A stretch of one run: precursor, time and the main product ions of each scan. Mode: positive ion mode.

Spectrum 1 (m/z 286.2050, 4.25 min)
85.0298(43.0)
86.0316(2.9)
94.0647(3.5)
95.0858(2.8)
105.0689(2.4)
108.0822(3.5)
124.0818(2.5)
127.1120(2.8)
135.0816(3.7)
136.0792(15.4)
137.0862(17.4)
138.0855(4.0)
143.1122(3.8)
144.1066(2.5)
146.0518(2.9)
147.0569(8.7)
149.0735(4.7)
150.0908(3.1)
154.0901(4.2)
161.0725(7.4)
162.0813(3.3)
163.0831(2.5)
184.1734(4.9)
190.0662(3.5)
201.1040(4.2)
226.1005(2.6)
227.1307(6.3)
241.1225(6.8)
245.0803(2.6)
252.1156(3.1)
254.0953(10.4)
268.1204(3.5)
269.1191(71.0)
270.1225(13.3)
284.1434(100.0)
286.2014(7.5)

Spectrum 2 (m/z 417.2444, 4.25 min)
86.0976(4.6)
89.0616(11.5)
97.0676(3.7)
116.0728(3.3)
123.0425(8.2)
123.0779(2.9)
133.0852(6.2)
136.0774(2.7)
147.0959(3.6)
157.1011(3.1)
165.0934(4.9)
166.0903(12.5)
167.0739(8.5)
168.1014(2.8)
180.1034(8.4)
181.0506(2.7)
181.0840(3.5)
191.1096(2.8)
193.0994(50.7)
194.1039(5.6)
197.0823(5.3)
205.0992(9.9)
207.1138(4.5)
209.0807(8.3)
210.0863(3.5)
233.0840(9.5)
247.1514(8.2)
249.1623(35.7)
250.1672(4.7)
255.1251(7.5)
276.1529(5.3)
289.1303(5.7)
290.1302(2.9)
293.1537(18.7)
294.1607(100.0)
295.1634(13.4)

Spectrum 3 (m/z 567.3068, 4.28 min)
89.0625(11.1)
95.0504(5.6)
123.0422(8.9)
129.1050(8.9)
133.0889(20.0)
155.0741(7.0)
159.0936(5.3)
169.1356(11.7)
173.1291(6.9)
180.1046(25.8)
193.0954(7.3)
197.1303(5.6)
229.1256(7.2)
243.1294(7.6)
267.1225(14.2)
269.1402(6.0)
279.1228(5.7)
282.1365(8.1)
283.1521(6.1)
295.1538(8.0)
297.1622(5.4)
301.1121(6.4)
301.1583(12.6)
339.1412(5.8)
341.1505(6.0)
393.1455(5.5)
393.2102(7.4)
437.2365(7.7)
441.1583(13.0)
448.1867(5.6)
564.2964(11.2)
564.3877(6.6)
564.8018(9.7)
565.2964(16.7)
565.3723(10.5)
567.3045(100.0)

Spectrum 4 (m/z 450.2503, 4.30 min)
123.0437(10.0)
133.0901(11.8)
136.0798(4.9)
151.0802(6.8)
159.0925(6.5)
166.0905(4.9)
169.0938(5.0)
177.1149(7.4)
179.1042(7.6)
180.1054(13.3)
181.1079(5.0)
193.0996(12.6)
195.0649(4.6)
197.1318(6.0)
201.1245(7.7)
209.0793(5.7)
216.1051(4.8)
227.1128(5.3)
229.1299(4.8)
229.1594(5.4)
233.0836(8.9)
267.1245(7.8)
279.1193(7.5)
281.1403(4.5)
291.1635(6.4)
299.1440(7.6)
301.1553(6.4)
308.1165(7.3)
326.1320(20.2)
353.2630(17.6)
354.2662(5.8)
355.2786(8.5)
425.2313(4.8)
447.2374(7.4)
448.2409(7.5)
450.2475(100.0)

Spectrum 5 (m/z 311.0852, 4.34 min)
92.0512(18.5)
108.0461(39.8)
109.0489(2.2)
127.0522(4.4)
141.0555(4.1)
154.0633(11.4)
155.0707(6.5)
156.0135(35.3)
156.0790(100.0)
157.0164(2.3)
157.0817(6.2)
173.0611(9.5)
218.0261(8.1)
230.0829(5.2)
245.1068(11.5)
311.0849(16.8)

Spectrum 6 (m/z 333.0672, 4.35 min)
109.1063(3.6)
121.1013(3.3)
122.0621(3.3)
138.0931(3.5)
148.0768(6.6)
149.0612(4.2)
159.0936(6.7)
166.0894(3.6)
173.0720(4.0)
175.0972(4.3)
194.0834(4.8)
202.1095(3.4)
207.1149(5.4)
212.1097(5.3)
213.0691(3.5)
226.0816(3.8)
227.0824(4.5)
227.1151(3.4)
228.0934(5.1)
229.0969(4.3)
229.1370(26.8)
230.1395(3.8)
241.0996(11.5)
242.1051(3.4)
243.1208(4.4)
255.1171(7.6)
257.1328(100.0)
258.1354(9.6)
259.1479(3.7)
277.1461(3.7)
283.1142(6.0)
285.1280(8.9)
303.1356(8.9)
331.2110(4.6)
331.2484(4.2)
333.0674(30.0)

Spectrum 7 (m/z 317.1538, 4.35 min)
106.0661(6.6)
107.0733(2.7)
120.0829(4.7)
122.0602(3.2)
123.0813(2.5)
132.0832(5.2)
134.0623(23.2)
135.0703(6.1)
136.0780(9.8)
148.0777(100.0)
149.0827(13.2)
166.0889(41.5)
167.0934(4.4)
174.0943(4.5)
176.0726(19.8)
177.0811(3.1)
194.0835(71.7)
195.0875(6.8)
229.1347(7.1)
257.1287(4.9)

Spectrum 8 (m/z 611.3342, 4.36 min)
89.0603(8.9)
113.0619(5.2)
129.1043(5.6)
133.0880(16.4)
137.0595(4.9)
164.0731(4.9)
177.1154(5.5)
180.1050(10.0)
193.1391(4.7)
194.0821(4.9)
199.1015(4.2)
217.1079(4.5)
238.0732(7.5)
240.0904(6.0)
249.1210(4.5)
301.1578(4.7)
309.1499(5.0)
311.0846(12.6)
323.1456(4.4)
333.0708(10.1)
341.1579(4.9)
343.1726(4.4)
344.1716(7.5)
349.1836(6.3)
393.2093(5.2)
412.1912(6.4)
414.2068(8.0)
437.2439(6.5)
465.2330(5.4)
466.2389(4.6)
474.2318(6.0)
481.2661(4.1)
608.3270(11.8)
608.8221(7.2)
609.3238(9.9)
611.3306(100.0)

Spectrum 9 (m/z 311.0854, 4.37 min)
92.0511(20.5)
108.0463(42.5)
109.0490(2.3)
127.0523(3.6)
141.0557(5.1)
154.0633(12.0)
155.0709(6.6)
156.0137(36.6)
156.0790(100.0)
157.0164(2.6)
157.0820(7.4)
173.0612(9.2)
218.0256(8.9)
230.0834(5.5)
245.1070(10.2)
311.0854(12.2)

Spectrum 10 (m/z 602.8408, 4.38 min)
72.0831(17.1)
84.0472(18.8)
84.0828(22.1)
86.0987(51.5)
101.0717(36.9)
118.0886(21.7)
120.0830(26.4)
129.0671(15.5)
129.1041(71.4)
173.0959(16.3)
180.1063(23.2)
187.0735(22.0)
187.1115(19.2)
201.0874(18.9)
219.1176(25.7)
229.1588(25.0)
231.1737(33.1)
242.1880(14.3)
258.1113(16.1)
267.1286(14.5)
290.1559(15.6)
295.1181(25.2)
295.1543(14.8)
301.1581(26.5)
329.1516(22.0)
333.0675(30.8)
343.1721(100.0)
344.1760(25.0)
359.1633(35.5)
418.2549(18.6)
462.2068(23.4)
463.2184(41.9)
464.2316(22.9)
465.2352(19.6)
481.2825(23.1)
499.2922(32.6)

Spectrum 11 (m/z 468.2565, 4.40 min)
211.1271(2.1)
225.1422(2.3)
271.1487(4.3)
283.1490(2.1)
285.1647(23.0)
286.1680(4.2)
343.1707(17.4)
344.1781(100.0)
345.1814(24.8)
346.1843(2.8)
468.2561(6.3)

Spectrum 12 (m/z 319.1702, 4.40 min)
106.0668(5.4)
108.0820(2.1)
120.0822(2.7)
124.0775(5.4)
132.0836(5.0)
134.0621(18.6)
135.0700(7.1)
136.0773(5.1)
148.0781(100.0)
149.0824(9.7)
150.0932(2.2)
166.0887(65.5)
167.0914(6.7)
176.0734(19.3)
194.0841(60.7)
195.0885(6.1)
229.1372(2.9)
231.1519(3.2)
259.1470(4.1)
273.1635(2.5)

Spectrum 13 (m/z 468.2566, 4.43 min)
180.1038(2.2)
271.1488(5.0)
285.1642(23.2)
286.1686(3.3)
343.1704(17.7)
344.1784(100.0)
345.1816(23.3)
346.1840(3.0)
468.2562(5.7)

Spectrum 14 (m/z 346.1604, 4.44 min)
123.0842(2.1)
130.0672(15.5)
131.0685(2.2)
131.0895(2.2)
132.0809(2.4)
144.0829(7.4)
145.0823(4.0)
146.0607(3.2)
156.0827(7.0)
157.0788(6.7)
159.0953(6.2)
160.0810(2.1)
162.0945(4.2)
168.0820(10.3)
169.0789(75.1)
170.0844(11.5)
180.1051(10.7)
188.0763(3.4)
193.1268(2.2)
197.0765(5.0)
202.0866(2.5)
203.0847(5.9)
215.0850(100.0)
216.0874(7.3)
224.0929(11.0)
256.1131(3.0)
257.1124(4.7)
259.1296(2.2)
269.1130(23.0)
270.1157(10.1)
271.1241(3.6)
283.1274(33.1)
284.1323(6.5)
285.1411(5.5)
311.1231(3.5)

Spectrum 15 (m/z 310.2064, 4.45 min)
79.0562(8.1)
81.0720(12.5)
85.0301(93.5)
86.0337(5.0)
91.0556(3.3)
92.0512(30.2)
93.0573(6.1)
93.0722(5.3)
95.0872(4.0)
105.0717(8.6)
107.0867(4.0)
108.0462(46.7)
110.0607(3.6)
121.1035(4.6)
123.0451(4.0)
123.0816(4.7)
127.0519(5.2)
131.0883(5.9)
141.0567(4.8)
144.1041(17.2)
145.1049(3.4)
149.0986(7.1)
154.0635(10.4)
155.0708(8.0)
156.0143(34.3)
156.0790(100.0)
157.0196(4.2)
157.0520(15.0)
157.0805(7.3)
170.0616(3.7)
173.0606(11.6)
218.0270(11.5)
245.1077(9.4)
251.1292(5.4)
253.1415(4.3)
310.2058(13.7)

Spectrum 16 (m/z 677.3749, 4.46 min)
87.0463(1.8)
89.0618(4.9)
111.0453(1.2)
120.0831(2.1)
133.0887(9.2)
134.0889(1.5)
166.0928(1.4)
177.1150(4.1)
180.1045(1.8)
199.0986(1.7)
202.0876(2.2)
209.0819(2.2)
229.1598(1.3)
243.1262(1.7)
255.1255(1.4)
261.1323(2.6)
271.1185(1.5)
305.1599(1.7)
307.1530(1.2)
309.2007(1.3)
331.1671(1.3)
341.1664(1.6)
349.1902(3.5)
381.1955(1.2)
393.2162(4.3)
430.2046(1.8)
431.2108(1.5)
437.2439(4.7)
481.2668(3.2)
520.2668(1.2)
525.2978(3.4)
674.3682(11.8)
674.8668(12.9)
675.3721(4.5)
675.8562(1.2)
677.3748(100.0)

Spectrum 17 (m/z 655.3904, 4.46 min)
89.0616(100.0)
111.0475(19.0)
113.0609(12.5)
129.1042(18.0)
133.0878(72.7)
134.0920(21.4)
137.0602(16.9)
157.0876(15.3)
177.1157(59.0)
180.1039(28.0)
193.0846(13.1)
201.1292(13.9)
209.0822(18.2)
211.1018(17.3)
223.0962(19.5)
255.1209(14.5)
267.1276(14.7)
283.1224(19.2)
287.1520(12.9)
293.1550(15.6)
301.1594(18.1)
305.1130(13.9)
309.1419(13.4)
323.1516(19.7)
329.1619(16.1)
337.1704(18.4)
341.1565(21.7)
345.1554(17.8)
371.1616(16.8)
399.2140(14.1)
406.1948(14.0)
437.2493(15.3)
652.3568(28.7)
653.2755(14.0)
653.3099(21.9)
653.3552(16.6)

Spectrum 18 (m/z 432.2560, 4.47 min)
85.0301(3.9)
121.1010(3.9)
126.0243(4.9)
136.0820(4.3)
147.0933(7.1)
148.0786(5.1)
149.0993(4.3)
159.1209(4.5)
164.0730(6.8)
166.0886(13.6)
175.0904(7.6)
179.0974(10.1)
180.1048(18.4)
193.1001(76.2)
194.1036(7.2)
205.1003(12.2)
206.1027(5.1)
207.1090(6.1)
209.0837(4.9)
233.0857(5.2)
245.1611(4.6)
261.1648(7.1)
262.1710(5.5)
263.1807(28.1)
264.1852(5.7)
275.2085(4.1)
289.1545(5.9)
290.1070(4.5)
290.1631(3.9)
301.1586(5.7)
306.1389(4.3)
307.1707(18.9)
308.1772(100.0)
309.1792(17.1)
430.2419(10.1)
432.2564(10.4)

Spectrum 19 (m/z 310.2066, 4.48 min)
79.0561(8.0)
81.0720(9.7)
85.0306(100.0)
86.0333(3.1)
91.0562(2.1)
92.0504(4.1)
93.0716(7.3)
105.0713(9.0)
107.0875(4.5)
108.0456(11.7)
123.0831(2.9)
127.0541(2.3)
131.0873(6.8)
141.0557(2.1)
144.1042(11.4)
145.1068(2.2)
149.0995(5.1)
156.0139(8.4)
156.0802(23.2)
157.0520(9.7)
157.0799(2.4)
173.0619(4.2)
245.1064(3.2)
251.1314(5.1)
310.2075(10.1)

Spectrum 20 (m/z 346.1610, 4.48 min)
118.0671(2.3)
119.0880(2.0)
123.0853(2.0)
130.0674(14.3)
142.0682(5.7)
144.0841(8.1)
146.0637(3.4)
156.0840(7.4)
157.0815(3.5)
159.0965(2.5)
162.0933(4.4)
168.0835(12.6)
169.0790(80.5)
170.0829(11.9)
180.1057(6.2)
197.0753(4.4)
202.0897(2.8)
203.0828(5.6)
215.0852(100.0)
216.0878(11.0)
224.0963(4.6)
256.1190(3.1)
257.1148(3.9)
269.1125(23.2)
270.1188(6.5)
271.1244(4.0)
282.1168(2.7)
283.1277(35.7)
284.1306(5.6)
285.1429(5.8)
311.1244(2.4)

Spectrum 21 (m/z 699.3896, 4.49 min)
89.0617(4.2)
111.0442(1.3)
120.0850(1.2)
123.0436(1.6)
133.0888(10.3)
136.0786(2.4)
155.0717(1.2)
173.0809(1.4)
177.1149(3.6)
180.1030(2.1)
209.0832(2.5)
215.0872(1.4)
217.1076(1.6)
243.1271(1.7)
251.1289(1.2)
261.1364(2.6)
301.1579(1.2)
305.1639(1.9)
331.1774(1.7)
341.1605(1.3)
349.1924(2.6)
365.2046(1.2)
393.2155(5.8)
409.1867(1.2)
417.2080(1.2)
437.2418(2.8)
438.2451(1.2)
481.2672(5.0)
482.2787(1.1)
525.2960(3.8)
569.3315(1.7)
696.3757(12.2)
696.8787(10.4)
697.3826(6.3)
697.8739(1.6)
699.3893(100.0)

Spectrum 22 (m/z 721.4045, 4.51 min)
87.0452(1.8)
89.0621(4.2)
95.0524(1.3)
123.0446(1.3)
133.0890(7.8)
136.0804(1.7)
137.0600(2.8)
155.0751(1.5)
177.1139(2.8)
180.1058(1.2)
199.1001(1.0)
221.1451(1.5)
255.1239(1.6)
261.1335(1.7)
287.1529(1.2)
299.1456(1.4)
301.1580(1.8)
305.1601(2.6)
331.1789(1.1)
343.1711(1.9)
349.1869(2.5)
393.2167(2.0)
403.2101(1.0)
419.2395(1.1)
437.2439(3.0)
472.2174(4.6)
481.2716(4.4)
482.2766(1.0)
525.2988(1.9)
560.3254(1.1)
569.3252(1.5)
718.3922(13.0)
718.8944(9.2)
719.3993(5.5)
719.8988(1.4)
721.4022(100.0)

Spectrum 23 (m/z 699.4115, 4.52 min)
89.0612(52.7)
110.0709(7.3)
113.0604(7.4)
129.1044(9.5)
131.0722(16.9)
133.0884(100.0)
134.0908(14.5)
137.0610(22.3)
155.0743(18.2)
177.1151(35.8)
180.1019(8.2)
199.1000(16.3)
219.1238(7.6)
237.1145(13.1)
239.1551(10.4)
244.1343(8.5)
261.1383(7.8)
283.1259(9.5)
287.1556(15.1)
288.1516(8.4)
309.1400(7.5)
311.1508(7.9)
323.1487(11.0)
331.1798(14.8)
337.1680(9.9)
343.1715(14.1)
369.1936(9.1)
374.1902(7.6)
393.2169(10.6)
413.1868(9.3)
453.2037(10.1)
481.2616(18.2)
696.2778(7.7)
696.3812(28.1)
696.8825(29.6)
697.3991(13.3)

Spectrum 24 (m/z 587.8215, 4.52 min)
70.0664(12.1)
86.0984(8.3)
104.0536(15.9)
110.0766(8.7)
120.0823(7.7)
123.0443(13.7)
123.0834(9.1)
129.1062(21.6)
136.0796(13.1)
137.0605(14.3)
139.0773(7.8)
180.1062(21.1)
181.0818(10.4)
193.0853(9.0)
201.1266(29.9)
209.0843(24.9)
215.1435(100.0)
216.1434(11.0)
217.1402(10.9)
223.1084(10.0)
229.1186(15.7)
237.1123(8.3)
244.1367(9.1)
245.1302(25.5)
251.0879(8.3)
277.1040(7.7)
283.1211(8.8)
295.1182(9.9)
297.1325(9.2)
303.1738(8.0)
329.1613(11.1)
358.2177(15.7)
557.3023(9.3)
568.3085(8.9)
568.8008(8.0)
585.2691(9.2)

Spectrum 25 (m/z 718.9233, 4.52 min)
87.0468(12.0)
89.0619(43.8)
95.0525(7.3)
123.0408(6.9)
133.0883(100.0)
134.0940(8.0)
137.0618(14.7)
155.0719(14.2)
157.0880(8.1)
159.0942(12.4)
177.1156(14.2)
180.1041(12.9)
197.0836(9.1)
201.1285(7.1)
261.1364(10.3)
287.1529(11.7)
301.1603(10.6)
305.1627(12.8)
331.1823(11.1)
343.1716(10.6)
349.1854(12.7)
393.2153(15.1)
415.1998(7.9)
419.2398(7.9)
437.2400(20.7)
472.2163(76.4)
473.2171(22.6)
481.2697(18.8)
503.3173(7.2)
525.2972(23.8)
526.2936(8.0)
569.3247(17.9)
590.2311(7.5)
595.2851(8.7)
613.3553(8.6)
716.3640(8.7)

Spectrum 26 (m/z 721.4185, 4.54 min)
83.0512(14.1)
87.0463(24.0)
89.0612(65.5)
95.0517(14.1)
129.1027(13.2)
131.0715(31.1)
133.0882(100.0)
137.0613(13.6)
155.0740(23.8)
175.0991(14.2)
177.1166(39.3)
178.1170(13.6)
180.1042(18.9)
199.1018(22.4)
213.1295(18.2)
221.1394(18.1)
261.1366(16.1)
287.1514(24.3)
300.1375(12.7)
301.1614(29.3)
331.1805(24.9)
343.1721(18.4)
349.1788(13.7)
393.2181(12.8)
415.1976(18.8)
418.2039(14.3)
421.1681(14.9)
437.2464(18.8)
459.2184(13.9)
472.2232(54.5)
473.2218(14.7)
481.2688(15.6)
569.3218(16.3)
718.3862(66.6)
718.8940(27.1)
719.3677(15.5)

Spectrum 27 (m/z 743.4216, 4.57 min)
87.0466(3.2)
89.0618(14.8)
133.0878(25.4)
134.0919(2.9)
136.0767(6.5)
166.0906(3.0)
173.0869(2.7)
177.1147(14.3)
180.1058(3.1)
197.0827(3.1)
209.0830(5.2)
223.0958(2.8)
239.1538(2.8)
255.1204(2.7)
261.1306(4.0)
267.1243(3.3)
287.1561(2.6)
301.1575(3.8)
305.1688(3.6)
323.1524(2.6)
349.1939(3.2)
375.2022(3.4)
381.1944(3.2)
385.1896(4.9)
393.2186(2.9)
415.2625(2.8)
419.2367(3.6)
437.2415(5.1)
481.2719(2.9)
525.2999(2.8)
547.2556(2.6)
569.3223(2.6)
740.4092(15.9)
740.9028(8.5)
741.4078(6.1)
743.4141(100.0)

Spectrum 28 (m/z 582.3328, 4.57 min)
86.1009(3.8)
89.0621(8.6)
120.0838(3.5)
123.0451(3.2)
124.0794(3.0)
133.0851(6.7)
137.0596(5.6)
157.0196(3.1)
175.1212(3.3)
177.0909(3.8)
177.1150(4.5)
180.0797(3.2)
180.1066(13.9)
188.1093(5.6)
209.0809(6.7)
211.0986(4.7)
221.1429(3.9)
237.1117(4.9)
267.1192(3.3)
271.1211(3.4)
291.1293(3.0)
293.1455(6.5)
295.1239(4.7)
301.1579(5.1)
303.1780(3.5)
311.1472(3.6)
319.1600(3.3)
321.1734(3.7)
325.1754(3.9)
337.1683(4.4)
339.1710(3.4)
353.2078(3.6)
458.2408(4.0)
579.3605(12.9)
580.3699(3.0)
582.3311(100.0)

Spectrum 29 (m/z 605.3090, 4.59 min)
122.0630(4.5)
124.0787(4.3)
169.0992(5.4)
177.1142(3.6)
180.1054(100.0)
181.1024(36.4)
209.0845(3.5)
297.1286(12.4)
299.1476(6.4)
301.1602(52.8)
302.1623(10.9)
303.1734(30.3)
304.1730(12.1)
306.1888(6.8)
331.1744(4.2)
343.1729(20.4)
344.1772(14.2)
346.1932(4.9)
358.1602(3.5)
359.1650(18.3)
360.1700(4.6)
360.2167(6.6)
371.1923(8.8)
390.1877(9.9)
404.2042(5.7)
419.2262(3.8)
462.2104(26.7)
463.2184(35.8)
464.2240(41.8)
465.2324(12.4)
480.2210(9.2)
481.2306(19.0)
482.2343(6.4)
585.2782(6.0)
587.2922(8.5)
603.2927(6.9)

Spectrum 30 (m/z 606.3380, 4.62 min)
89.0616(2.8)
120.0826(2.0)
124.0776(4.3)
133.0879(2.0)
137.0603(2.7)
169.1003(10.1)
180.1049(100.0)
181.1021(28.8)
182.1045(2.4)
195.1032(2.1)
209.0828(2.6)
269.1388(2.3)
301.1620(12.4)
302.1643(2.6)
303.1766(43.5)
304.1764(11.0)
306.1857(3.1)
343.1685(4.0)
344.1774(4.4)
359.1676(3.4)
462.2119(7.1)
463.2190(10.4)
464.2249(13.9)
465.2323(2.9)
471.2614(2.3)
480.2243(4.3)
481.2278(4.3)
482.2331(2.4)
587.3004(2.2)
604.3467(21.1)

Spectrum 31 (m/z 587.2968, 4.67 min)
343.1721(100.0)
344.1751(19.2)
464.2269(6.8)
465.2334(6.5)
466.2408(5.0)
467.2489(3.8)

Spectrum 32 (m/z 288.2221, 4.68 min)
84.0814(3.8)
85.0303(100.0)
86.0328(5.3)
97.0681(3.8)
99.0439(3.6)
109.0670(4.1)
109.1041(4.1)
110.0750(3.4)
111.0797(3.0)
113.0614(4.0)
121.1042(6.5)
123.0829(6.7)
123.1172(3.6)
125.0607(4.0)
129.0809(4.4)
138.1040(3.4)
144.1051(14.5)
145.1010(3.0)
149.0970(3.1)
153.0966(3.2)
166.0892(12.7)
167.0841(3.0)
175.0314(6.4)
179.1096(3.2)
189.0443(3.1)
211.0643(3.7)
217.0645(3.1)
229.1465(11.5)
230.1527(4.8)
288.2243(12.1)

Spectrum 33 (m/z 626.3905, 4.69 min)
89.0607(3.1)
102.0692(4.1)
123.0440(3.1)
124.0822(4.2)
133.0893(5.4)
137.0614(3.7)
177.1185(5.4)
180.1055(5.4)
181.0874(3.3)
237.1125(3.4)
255.1246(5.6)
267.1236(3.1)
299.1445(3.5)
301.1585(4.9)
323.1482(5.7)
325.1604(3.4)
343.1732(35.8)
344.1759(9.5)
357.1575(4.5)
365.1519(3.4)
381.1250(11.5)
399.1296(14.0)
400.1411(3.1)
464.2215(3.7)
467.2456(3.5)
476.0053(3.4)
504.1905(5.2)
505.1955(3.3)
506.2019(6.0)
541.0162(9.3)
589.3101(3.1)
622.0418(3.9)
623.0433(100.0)
623.3201(5.3)
624.0480(19.0)
624.3156(3.7)

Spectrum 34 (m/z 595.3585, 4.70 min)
343.1717(70.3)
344.1750(100.0)
345.1788(25.9)
346.1817(6.1)
467.2456(9.2)
468.2518(7.3)
469.2573(2.1)
470.2737(8.1)
471.2772(2.3)
592.3302(18.1)
593.3339(7.8)
595.3568(6.1)

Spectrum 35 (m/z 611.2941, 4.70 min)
115.0786(2.8)
120.0811(2.8)
123.0430(3.3)
137.0593(4.8)
180.1051(6.6)
181.0881(5.7)
190.0874(3.2)
195.1076(3.8)
197.0820(3.8)
202.0890(6.5)
255.1228(3.3)
267.1245(3.6)
301.1663(3.4)
303.1723(4.9)
311.1421(6.5)
313.1638(6.0)
321.1642(9.8)
322.1825(3.1)
323.1450(4.3)
325.1589(5.1)
339.1446(3.6)
343.1716(4.3)
344.1766(3.0)
365.1538(100.0)
366.1564(23.5)
367.1691(4.2)
488.2256(8.1)
489.2330(5.9)
490.2381(10.9)
491.2481(3.0)
525.3018(3.8)
567.3137(3.0)
569.3214(3.8)
609.2773(8.8)
609.3552(5.3)
611.2935(32.9)

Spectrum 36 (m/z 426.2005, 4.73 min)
95.0874(7.5)
123.0415(11.4)
123.0822(13.0)
131.0898(7.7)
137.0983(11.4)
145.1031(12.1)
149.0956(14.1)
157.1011(7.6)
161.0963(15.8)
163.0753(9.2)
165.0924(100.0)
166.0968(14.8)
177.0927(16.3)
179.1079(10.4)
180.1081(14.5)
185.1345(8.9)
187.1151(8.0)
189.0971(11.8)
195.1026(18.0)
203.1076(18.7)
205.1271(8.4)
209.0824(11.1)
223.0959(19.6)
237.1107(9.6)
239.0931(7.6)
245.0492(18.0)
255.1214(16.4)
267.1252(10.4)
283.1678(10.4)
295.1572(15.5)
301.1858(8.8)
302.1515(15.7)
305.1838(8.2)
395.1743(8.6)
409.2908(13.1)
423.2360(17.0)

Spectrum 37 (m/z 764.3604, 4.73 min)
120.0824(7.9)
122.0636(5.6)
123.0439(6.1)
123.0848(5.7)
124.0753(5.0)
136.0766(8.1)
137.0560(4.8)
179.0684(6.0)
180.1051(100.0)
181.1096(14.0)
197.0807(5.1)
209.0829(7.3)
250.1275(5.4)
255.1204(5.5)
283.1226(6.0)
299.1430(4.8)
301.1577(29.1)
302.1615(6.7)
303.1761(61.5)
304.1816(12.1)
337.1474(6.7)
339.1263(52.0)
340.1299(12.4)
341.1632(5.3)
343.1672(10.1)
393.2390(5.1)
399.2018(6.6)
462.1933(50.2)
463.1934(14.2)
464.2052(11.3)
496.1378(5.6)
502.1604(6.9)
517.2181(5.7)
589.3136(7.2)
761.3411(5.5)
762.4116(6.8)

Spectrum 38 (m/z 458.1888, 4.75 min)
89.0624(9.0)
107.0882(5.0)
119.0860(4.8)
123.0423(20.9)
133.0881(6.2)
137.0969(5.7)
139.1130(8.7)
149.0979(10.8)
151.0741(5.1)
151.1139(5.2)
165.0931(100.0)
166.0929(12.2)
177.1131(5.6)
180.1037(10.6)
181.0856(13.1)
183.0632(5.7)
193.0863(5.7)
195.1014(8.4)
205.1260(13.6)
209.0805(7.7)
211.0988(4.8)
214.1442(10.9)
245.0506(79.2)
246.0535(11.5)
247.0520(8.4)
251.1257(5.1)
253.1048(5.5)
255.1203(14.3)
267.1230(6.8)
269.1401(5.0)
285.0817(20.9)
285.1881(5.6)
308.0925(5.7)
319.1929(4.9)
324.1618(5.5)
329.1570(5.3)

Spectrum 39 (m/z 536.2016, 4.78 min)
119.0899(2.3)
123.0831(2.2)
126.0230(24.9)
135.1175(2.1)
137.0953(3.0)
145.0992(2.3)
149.0977(6.6)
149.1331(2.2)
161.1328(2.2)
165.0926(100.0)
166.0950(13.5)
167.0978(2.4)
179.1447(3.1)
197.0811(2.5)
205.1245(3.3)
222.0798(3.2)
245.0499(54.5)
246.0518(7.6)
247.0466(3.5)
251.1256(2.2)
255.1226(3.2)
276.2343(3.8)
279.1252(2.0)
285.0815(7.8)
292.1592(8.2)
304.1590(9.6)
305.1595(3.1)
313.2202(2.7)
438.2332(2.6)
456.2373(2.3)
533.2906(2.3)
534.2977(2.2)

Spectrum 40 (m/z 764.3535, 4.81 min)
97.0664(3.2)
122.0610(2.5)
124.0756(2.3)
153.0560(2.4)
180.1027(100.0)
181.1049(10.1)
195.1024(2.8)
197.0813(4.1)
209.0777(3.5)
237.1082(2.9)
281.1367(2.5)
299.1422(4.6)
301.1556(37.7)
302.1606(6.5)
303.1707(48.1)
304.1742(6.9)
311.1485(2.6)
321.1125(2.7)
327.1180(2.8)
329.1509(2.6)
339.1194(76.3)
340.1211(10.5)
341.1540(2.6)
343.1640(8.2)
344.1703(2.6)
377.2024(2.8)
387.1950(2.8)
397.1805(3.1)
399.2047(2.9)
403.1929(2.7)
431.1954(2.7)
445.2074(2.5)
462.1930(4.6)
464.2045(24.0)
465.2079(2.4)
764.3515(3.2)

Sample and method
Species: Homo sapiens
Mass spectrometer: maXis
Study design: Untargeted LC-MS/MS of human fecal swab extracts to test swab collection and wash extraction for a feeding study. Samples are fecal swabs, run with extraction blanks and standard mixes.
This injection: material: feces (swab extract); method: C18 RP-UHPLC, positive ESI, Bruker maXis Impact HD; extract: 90% ethanol, resuspended in 50% methanol
Title: feeding study
Tags: human, fecal, swab wash test
